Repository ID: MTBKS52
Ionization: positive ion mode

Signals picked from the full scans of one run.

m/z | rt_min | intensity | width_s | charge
130.972 | 1.43 | 2.1e1 | 6 | -
101.024 | 1.43 | 8.1e0 | 4 | -
158.963 | 1.44 | 3.2e1 | 16 | -
141.963 | 1.45 | 4.3e1 | 14 | -
283.948 | 1.45 | 1.1e1 | 4 | -
361.961 | 1.45 | 7.1e0 | 3 | -
308.075 | 1.47 | 2.1e1 | 7 | -
123.057 | 1.47 | 6.1e0 | 4 | -
300.988 | 1.48 | 7.1e0 | 5 | -
123.011 | 1.49 | 3.4e1 | 3 | -
189.034 | 1.49 | 2.0e1 | 5 | -
102.097 | 1.49 | 7.1e0 | 10 | -
446.874 | 1.50 | 7.3e0 | 4 | -
409.002 | 1.51 | 5.3e1 | 3 | -
175.026 | 1.51 | 4.6e1 | 3 | -
442.954 | 1.51 | 4.0e1 | 2 | -
263.950 | 1.51 | 3.3e1 | 5 | -
683.871 | 1.51 | 2.6e1 | 3 | -
187.109 | 1.51 | 1.5e1 | 2 | -
347.953 | 1.51 | 1.0e1 | 4 | -
102.133 | 1.51 | 6.9e0 | 4 | -
874.854 | 1.52 | 1.3e1 | 3 | -
589.005 | 1.52 | 8.1e0 | 6 | -
201.950 | 1.53 | 3.1e1 | 5 | -
287.961 | 1.53 | 2.6e1 | 6 | -
134.051 | 1.53 | 1.0e1 | 3 | -
230.152 | 1.53 | 6.1e0 | 4 | -
348.055 | 1.55 | 3.7e1 | 10 | -
381.062 | 1.57 | 1.5e1 | 6 | -
203.042 | 1.58 | 7.2e0 | 7 | -
130.053 | 1.59 | 3.7e1 | 6 | -
113.969 | 1.59 | 3.3e1 | 15 | -
117.940 | 1.60 | 1.1e1 | 5 | -
118.946 | 1.61 | 7.1e0 | 6 | -
158.961 | 1.62 | 3.5e1 | 6 | -
322.074 | 1.62 | 2.5e1 | 5 | -
332.118 | 1.62 | 1.2e1 | 8 | -
287.964 | 1.62 | 7.7e0 | 7 | -
261.050 | 1.63 | 1.9e1 | 4 | -
129.018 | 1.64 | 1.2e1 | 4 | -
228.966 | 1.66 | 4.2e1 | 4 | -
120.074 | 1.66 | 6.1e0 | 3 | -
246.144 | 1.67 | 9.1e0 | 5 | -
156.965 | 1.67 | 6.9e0 | 3 | -
322.068 | 1.68 | 3.5e1 | 4 | -
130.972 | 1.68 | 3.2e1 | 7 | -
193.925 | 1.69 | 7.1e0 | 3 | -
322.575 | 1.71 | 1.1e1 | 4 | -
128.953 | 1.72 | 2.9e1 | 12 | -
182.079 | 1.73 | 3.4e1 | 5 | -
124.051 | 1.73 | 2.4e1 | 10 | -
147.045 | 1.73 | 2.0e1 | 3 | -
159.973 | 1.73 | 7.1e0 | 4 | -
236.940 | 1.74 | 5.1e0 | 3 | -
130.973 | 1.76 | 3.2e1 | 4 | -
121.067 | 1.76 | 2.0e1 | 8 | -
112.960 | 1.76 | 7.6e0 | 5 | -
696.024 | 1.76 | 6.1e0 | 3 | -
117.939 | 1.77 | 1.5e1 | 8 | -
145.933 | 1.77 | 1.4e1 | 11 | -
127.039 | 1.77 | 9.3e0 | 7 | -
185.024 | 1.77 | 7.7e0 | 4 | -
107.955 | 1.77 | 6.1e0 | 5 | -
115.044 | 1.77 | 6.1e0 | 3 | -
275.878 | 1.77 | 6.1e0 | 4 | -
102.101 | 1.78 | 6.1e0 | 4 | -
182.083 | 1.81 | 1.8e1 | 5 | -
130.970 | 1.82 | 3.2e1 | 6 | -
139.970 | 1.82 | 8.3e0 | 6 | -
129.046 | 1.82 | 7.1e0 | 4 | -
385.062 | 1.83 | 3.2e1 | 5 | -
212.056 | 1.83 | 7.1e0 | 3 | -
313.557 | 1.84 | 1.7e1 | 3 | -
331.041 | 1.84 | 1.4e1 | 3 | -
129.018 | 1.84 | 6.1e0 | 4 | -
277.057 | 1.84 | 1.1e1 | 3 | -
114.974 | 1.84 | 1.0e1 | 6 | -
128.958 | 1.85 | 2.4e1 | 8 | -
186.950 | 1.85 | 1.8e1 | 6 | -
169.010 | 1.85 | 9.1e0 | 3 | -
158.962 | 1.87 | 4.7e1 | 14 | 1
229.153 | 1.88 | 3.2e1 | 4 | -
129.041 | 1.89 | 6.1e0 | 5 | -
130.054 | 1.90 | 4.7e1 | 4 | -
119.054 | 1.90 | 4.5e1 | 3 | -
360.985 | 1.90 | 1.5e1 | 3 | -
152.057 | 1.91 | 5.5e1 | 3 | -
298.553 | 1.91 | 2.1e1 | 4 | -
139.021 | 1.91 | 8.1e0 | 4 | -
243.040 | 1.92 | 1.6e1 | 4 | -
115.964 | 1.92 | 7.1e0 | 5 | -
356.071 | 1.93 | 1.0e1 | 4 | -
117.939 | 1.93 | 9.6e0 | 5 | -
187.116 | 1.93 | 8.1e0 | 4 | -
139.021 | 1.94 | 8.1e0 | 4 | -
169.013 | 1.95 | 3.1e1 | 4 | -
270.096 | 2.00 | 5.0e1 | 4 | -
121.066 | 2.00 | 2.0e1 | 2 | -
241.147 | 2.01 | 2.8e1 | 5 | -
114.976 | 2.02 | 1.1e1 | 5 | -
